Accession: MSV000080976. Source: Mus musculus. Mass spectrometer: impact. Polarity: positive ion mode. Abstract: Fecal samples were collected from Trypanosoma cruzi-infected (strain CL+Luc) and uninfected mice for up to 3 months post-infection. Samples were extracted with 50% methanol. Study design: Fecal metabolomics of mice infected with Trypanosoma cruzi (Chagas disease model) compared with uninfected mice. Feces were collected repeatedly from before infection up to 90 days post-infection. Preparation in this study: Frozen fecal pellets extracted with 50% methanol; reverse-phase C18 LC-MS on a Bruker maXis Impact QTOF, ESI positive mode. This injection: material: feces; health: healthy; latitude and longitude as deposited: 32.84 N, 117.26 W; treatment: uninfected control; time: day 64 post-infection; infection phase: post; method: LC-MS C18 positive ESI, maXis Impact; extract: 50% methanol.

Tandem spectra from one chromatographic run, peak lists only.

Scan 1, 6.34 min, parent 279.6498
VS (>70%)	125.0029,184.0775
S (30-70%)	86.1012,136.9351,154.9469,216.9837,240.1028
M (10-30%)	79.0584,81.0754,91.0590,93.0740,107.0899,112.9946,166.0679,180.9620,192.9601,198.9724,225.1331

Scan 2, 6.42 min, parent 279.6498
VS (>70%)	184.0764
S (30-70%)	104.1114
M (10-30%)	86.1013,112.9955,125.0040,131.0049,136.9350,149.0160,154.9451,162.9504,172.9552,180.9606,198.9707,210.9695,216.9819,228.9797
W (<10%)	118.9248,190.9656

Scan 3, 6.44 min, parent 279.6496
VS (>70%)	184.0761
S (30-70%)	104.1108
M (10-30%)	86.1008,112.9947,125.0036,131.0053,136.9346,149.0164,154.9458,162.9499,172.9553,180.9604,190.9655,198.9715,210.9693,216.9800
W (<10%)	81.0757,228.9832

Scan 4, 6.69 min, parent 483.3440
VS (>70%)	483.3447
M (10-30%)	308.2959,481.3311
W (<10%)	109.1043,309.2997,313.2732,333.2423,339.2960,340.2950,385.3447,481.2245

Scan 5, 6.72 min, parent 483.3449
VS (>70%)	483.3460
M (10-30%)	308.2955,481.2931,481.3298
W (<10%)	95.0881,145.1049,185.1338,309.2988,313.2786,339.2914,340.2949,341.2181

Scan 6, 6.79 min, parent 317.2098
VS (>70%)	317.2100
S (30-70%)	81.0767
M (10-30%)	121.1053,133.1023,135.1210

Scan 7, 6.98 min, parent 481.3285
VS (>70%)	481.3289
S (30-70%)	184.0764
M (10-30%)	104.1122,181.0299
W (<10%)	86.1028,125.0048,149.1004,165.0938,187.0436,191.1114,240.0995,308.3012,313.2786,317.2408,318.2505,337.2038,479.2821

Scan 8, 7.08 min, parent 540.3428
VS (>70%)	540.3398
W (<10%)	117.0938,175.1398,201.1015,230.1198,313.1997,395.4876,419.2246,477.2646,504.2950,504.3304,504.8306,505.3272

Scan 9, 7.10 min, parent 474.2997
VS (>70%)	474.3009
S (30-70%)	438.2906
M (10-30%)	438.7891
W (<10%)	131.0743,165.0928,174.0959,181.0854,201.0998,203.1155,230.1170,246.0303,281.1475,341.2122,439.2933

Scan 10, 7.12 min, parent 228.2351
VS (>70%)	228.2355
M (10-30%)	88.0801,102.0957
W (<10%)	116.1109,158.1534,172.1742,192.9116

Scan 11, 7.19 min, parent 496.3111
VS (>70%)	496.3131
S (30-70%)	155.0146
M (10-30%)	98.9891
W (<10%)	95.0904,173.0243,331.1738,389.2121,460.3040,467.3116,494.3304

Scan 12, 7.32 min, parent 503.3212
VS (>70%)	503.3208
S (30-70%)	467.3107
M (10-30%)	467.8126,468.3131
W (<10%)	131.0740,133.1068,201.0974,230.1196,389.2539,403.2310,439.2988,461.2729,501.3600

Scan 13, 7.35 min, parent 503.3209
VS (>70%)	503.3212
S (30-70%)	467.3116
M (10-30%)	467.8094
W (<10%)	117.0930,131.0740,230.1220,259.1380,389.2520,403.2288,447.2943,461.2704,468.3150,501.3537

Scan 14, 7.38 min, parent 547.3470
VS (>70%)	547.3475
M (10-30%)	184.0758,487.2837
W (<10%)	104.1113,105.1150,131.0751,146.9850,258.1131,341.2971,433.2375,511.3438,518.3439,523.3260,545.3736

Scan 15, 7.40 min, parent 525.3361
VS (>70%)	184.0765,525.3344
M (10-30%)	104.1116
W (<10%)	125.0034,185.0786,258.1127,341.3044,506.3589

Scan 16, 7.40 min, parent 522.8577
VS (>70%)	184.0769
M (10-30%)	104.1114
W (<10%)	125.0040,341.3054,496.3317

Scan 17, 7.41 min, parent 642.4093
VS (>70%)	642.4067
S (30-70%)	469.3678
M (10-30%)	131.0740,165.0955,606.3993,606.8950
W (<10%)	117.0952,166.0994,259.1465,321.2386,346.2747,470.3664,607.3958,607.8966

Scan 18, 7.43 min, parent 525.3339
VS (>70%)	184.0762,525.3348
M (10-30%)	104.1116
W (<10%)	86.1010,185.0796,331.1777,341.3090,496.3318,506.3557

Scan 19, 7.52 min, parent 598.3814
VS (>70%)	598.3792
W (<10%)	117.0949,131.0739,157.1048,166.1292,175.1376,233.1768,279.2327,389.2460,419.2275,429.2803,457.3353,477.2648,562.3716,562.8742,569.3693,569.8682,595.2902

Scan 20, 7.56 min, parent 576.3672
VS (>70%)	576.3675
W (<10%)	103.0428,117.0952,121.1045,133.0652,144.0146,153.1321,175.1360,244.1028,276.0676,277.0672,375.1973,433.2392,491.2794,540.3608,540.8489,547.8647,549.3212

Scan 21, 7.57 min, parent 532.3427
VS (>70%)	532.3420
S (30-70%)	496.3308
M (10-30%)	131.0740,496.8336,497.3354
W (<10%)	81.0757,117.0944,201.0983,389.2521,497.8437,505.3350,517.2968

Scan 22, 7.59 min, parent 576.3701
VS (>70%)	576.3674
W (<10%)	103.0459,117.0940,144.0165,165.1281,175.1388,253.2164,276.0654,277.0673,331.2132,375.2006,433.2373,491.2844,540.3534,540.8751,547.3698,547.8705,573.3718

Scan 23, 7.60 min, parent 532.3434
VS (>70%)	532.3418
S (30-70%)	496.3330
M (10-30%)	496.8307
W (<10%)	117.0955,131.0735,210.1070,259.1333,497.3345,530.3431

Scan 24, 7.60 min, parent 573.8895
VS (>70%)	276.0660,547.3618
S (30-70%)	117.0945,139.1197,157.1271,175.1364,177.1152,219.1217,253.2216,371.2350,375.1911,389.2545,491.2790

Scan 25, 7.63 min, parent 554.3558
VS (>70%)	554.3552
W (<10%)	115.0788,117.0559,117.0945,145.0901,175.1362,313.2715,331.2097,389.2174,389.2453,447.2494,503.3158,505.3049,525.3575,525.8583,526.3589

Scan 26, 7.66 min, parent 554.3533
VS (>70%)	554.3533
W (<10%)	86.1044,117.0582,117.0923,142.9419,145.0909,175.1365,313.2731,389.2176,505.3015,517.2867,525.3518,525.8530,526.3575

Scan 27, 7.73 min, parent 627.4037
VS (>70%)	627.4014
M (10-30%)	348.2891
W (<10%)	103.0421,117.0952,175.1346,233.1768,255.1591,302.2463,317.1811,331.2083,335.1915,349.2924,477.2687,535.3057,591.3946,593.3573,598.4006,598.9012

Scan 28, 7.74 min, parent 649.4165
VS (>70%)	649.4161
W (<10%)	99.0858,117.0955,157.1075,175.1362,279.2347,313.1927,326.3083,335.2588,336.2562,347.1696,353.2092,389.2490,447.2965,471.3799,620.4169,637.3736,647.4327

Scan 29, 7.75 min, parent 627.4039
VS (>70%)	627.4020
W (<10%)	103.0437,117.0948,175.1364,205.1094,255.1550,302.2456,313.2063,335.1916,348.2904,349.2939,361.1820,419.2210,477.2662,535.3069,593.3478,598.4037,598.8953

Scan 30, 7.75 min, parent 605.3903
VS (>70%)	605.3890
M (10-30%)	165.0943
W (<10%)	99.0853,117.0948,131.0739,166.0986,175.1371,233.1783,317.1554,323.1934,375.2025,389.2547,431.3880,491.2797,549.3202,569.3785,576.3879,603.4087

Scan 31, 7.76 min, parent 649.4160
VS (>70%)	649.4148
M (10-30%)	471.3777
W (<10%)	103.0428,117.0953,133.0895,157.1245,175.1361,233.1766,335.2562,347.1721,371.2333,389.2554,405.2100,472.3919,579.3534,613.3897,620.4077,647.4099

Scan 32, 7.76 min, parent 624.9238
VS (>70%)	622.0277
S (30-70%)	348.2875
M (10-30%)	103.0441,117.0957,175.1355,255.1620,331.2181,419.2265,477.2665,540.0006,598.4079,621.4186,621.9196,622.4110,623.0338
W (<10%)	361.1871,371.2440,389.2472

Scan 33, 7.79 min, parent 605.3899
VS (>70%)	605.3906
W (<10%)	87.0492,103.0411,117.0949,157.1268,165.0942,175.1364,233.1781,375.1941,389.2564,431.3883,433.2435,549.3254,569.8813,576.3833,576.8974,602.0646,603.4008

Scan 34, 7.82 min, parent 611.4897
VS (>70%)	279.2350
M (10-30%)	123.1214,261.2241,280.2401,297.2440
W (<10%)	81.0752,95.0901,109.1069,117.0951,135.1210,155.1112,161.1358,165.0949,175.1367,179.1471,223.1728,262.2254,593.4825

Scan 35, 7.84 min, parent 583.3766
VS (>70%)	583.3777
W (<10%)	117.0609,117.0955,331.2223,332.2228,389.2150,447.2657,505.2995,554.3755,554.8839,555.3753,563.3431

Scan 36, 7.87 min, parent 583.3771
VS (>70%)	583.3770
W (<10%)	117.0951,175.1366,233.1735,331.1782,339.2924,389.2187,389.2563,447.2605,505.2962,554.3701,554.8777,555.3708,563.3499

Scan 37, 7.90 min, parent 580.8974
VS (>70%)	554.3703,554.8728
S (30-70%)	115.0817,117.0584,117.0936,175.1367,186.1289,331.2071,389.2148,447.2570,505.3002,505.3340,547.3671,577.9123

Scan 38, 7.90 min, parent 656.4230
VS (>70%)	656.4227
W (<10%)	103.0804,117.0946,131.0728,175.1377,233.1811,620.4113,620.9117,627.4217,651.3921

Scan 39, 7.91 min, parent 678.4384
VS (>70%)	678.4360
W (<10%)	87.0476,99.0863,103.0427,115.0789,117.0954,131.0743,157.1237,163.0986,175.1354,233.1787,389.2489,390.2513,405.2087,563.3765,579.3385,675.4277,676.4476

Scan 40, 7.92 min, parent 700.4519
VS (>70%)	700.4507
W (<10%)	99.0843,103.0421,117.0972,157.1057,175.1351,184.0768,233.1766,255.1581,306.2806,313.2050,331.2148,389.2502,447.2920,449.2301,565.3151,623.3741,681.4145

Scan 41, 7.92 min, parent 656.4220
VS (>70%)	656.4230
W (<10%)	108.0888,117.0949,157.1228,175.1355,313.2022,361.1791,371.2430,389.2560,419.2375,447.2861,505.3362,593.3570,596.7261,620.4108,620.9191,627.4296,653.4057

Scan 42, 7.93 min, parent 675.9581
VS (>70%)	117.0948,672.4449
S (30-70%)	157.1066,175.1359,371.2356,389.2555,579.3398,649.4368
M (10-30%)	103.0458,133.0906,233.1819,313.2041,331.2128,347.1688,637.3905,672.9440,673.4594,674.4243

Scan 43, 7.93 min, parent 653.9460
VS (>70%)	117.0944
S (30-70%)	87.0485,175.1368
M (10-30%)	99.0848,103.0452,157.1112,175.1177,186.1296,233.1764,313.2005,361.1868,371.2424,419.2266,596.0649,596.3890,627.4229,651.3952,652.3962

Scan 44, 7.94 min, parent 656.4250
VS (>70%)	656.4232
W (<10%)	87.0487,103.0451,115.0797,117.0957,118.0994,157.1193,175.1357,186.1293,233.1776,331.2124,361.1859,419.2258,477.2661,535.3105,593.3495,627.4227,651.4006

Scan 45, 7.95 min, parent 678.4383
VS (>70%)	678.4354
W (<10%)	99.0829,117.0946,175.1373,331.2084,347.1683,367.2022,371.2324,389.2524,405.2166,429.2785,447.2963,463.2522,521.2950,637.3782,649.4280,675.4337,676.4205

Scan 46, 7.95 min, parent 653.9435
VS (>70%)	117.0945
S (30-70%)	175.1364,419.2232,593.3493,627.4276,650.4379,651.3909
M (10-30%)	87.0497,157.1265,205.1125,233.1786,291.2200,303.1476,313.1967,389.2569,447.2818,477.2627,651.4366

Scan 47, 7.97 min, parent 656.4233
VS (>70%)	656.4237
W (<10%)	99.0841,103.0445,117.0938,147.0690,157.1235,175.1362,233.1790,313.2025,361.1895,389.2508,419.2262,477.2672,505.3363,535.3070,593.3538,627.4279,651.3889

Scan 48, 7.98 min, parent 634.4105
VS (>70%)	634.4095
W (<10%)	103.0431,117.0959,157.1272,175.1360,186.1291,233.1766,317.1612,375.1954,433.2369,491.2832,549.3229,605.4097,605.8992,607.3681,631.3965,631.4462,632.4576

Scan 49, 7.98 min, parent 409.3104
VS (>70%)	151.0785
M (10-30%)	113.0039,152.0820,191.1082,205.1267
W (<10%)	95.0894,107.0899,121.1036,123.0846,133.1028,135.1205,143.0907,147.1172,165.0941,169.0288,189.0941,189.1642,203.1815

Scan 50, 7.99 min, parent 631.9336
VS (>70%)	117.0942,175.1349
S (30-70%)	99.0851,103.0446,108.0903,157.1090,186.1279,233.1774,353.2317,375.1975,415.2522,433.2408,491.2837,549.3251,605.4069,607.3651,628.4157
M (10-30%)	434.2471

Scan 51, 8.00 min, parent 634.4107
VS (>70%)	634.4098
W (<10%)	99.0857,103.0440,117.0947,157.1247,175.1366,313.1994,353.2378,375.2047,389.2496,433.2366,491.2842,549.3182,605.4086,605.9078,607.3614,631.4537,632.4127

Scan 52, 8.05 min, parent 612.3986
VS (>70%)	612.3970
W (<10%)	117.0586,117.0940,123.1204,131.0737,175.1359,279.2329,333.2420,389.2162,389.2539,447.2553,447.2956,505.2888,506.2924,563.3400,583.3928,583.8937,584.3975

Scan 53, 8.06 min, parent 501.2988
VS (>70%)	499.3409
S (30-70%)	501.2995

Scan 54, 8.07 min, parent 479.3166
VS (>70%)	479.3141
S (30-70%)	165.0950
M (10-30%)	477.3002
W (<10%)	97.1052,109.1044,123.1206,187.0774,191.1096,205.1237,321.2774,395.2888,441.3394

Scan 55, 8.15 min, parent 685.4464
VS (>70%)	685.4443
W (<10%)	103.0422,115.0809,117.0953,157.1089,175.1365,233.1771,313.1975,361.1831,389.2520,419.2202,447.2940,477.2728,505.3285,535.3142,593.3500,594.3486,651.3875

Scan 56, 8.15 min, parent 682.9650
VS (>70%)	117.0938
S (30-70%)	103.0458,175.1366,389.2547,419.2289,447.2985,593.3540,651.3920,679.4563
M (10-30%)	87.0484,99.0858,118.0979,205.1079,233.1774,361.1912,401.3436,535.3170,652.3958

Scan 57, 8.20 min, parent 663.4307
VS (>70%)	663.4319
W (<10%)	103.0443,117.0948,157.1256,161.0824,175.1353,186.1268,233.1756,255.1600,317.1589,375.1991,389.2506,433.2436,491.2826,549.3267,607.3668,634.4262,661.4617

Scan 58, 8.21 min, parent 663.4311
VS (>70%)	663.4321
W (<10%)	115.0793,117.0947,161.0878,175.1353,186.1271,313.1980,375.2073,389.2546,433.2396,447.3000,491.2904,505.3387,549.3208,607.3646,634.4250,634.9340,661.4507

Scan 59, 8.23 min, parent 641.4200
VS (>70%)	641.4193
W (<10%)	81.0363,99.0878,117.0595,117.0929,157.1274,175.1373,233.1801,313.2065,389.2133,390.2279,447.2646,505.3399,581.7206,583.4120,612.4175,612.9294,613.4155

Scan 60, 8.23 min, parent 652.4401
VS (>70%)	313.2015,649.4049,650.4103
S (30-70%)	89.0642,103.0443,115.0802,117.0930,133.0912,157.1286,175.1354,186.1310,331.2133,389.2429,549.3322,607.3643,648.9083,650.7494
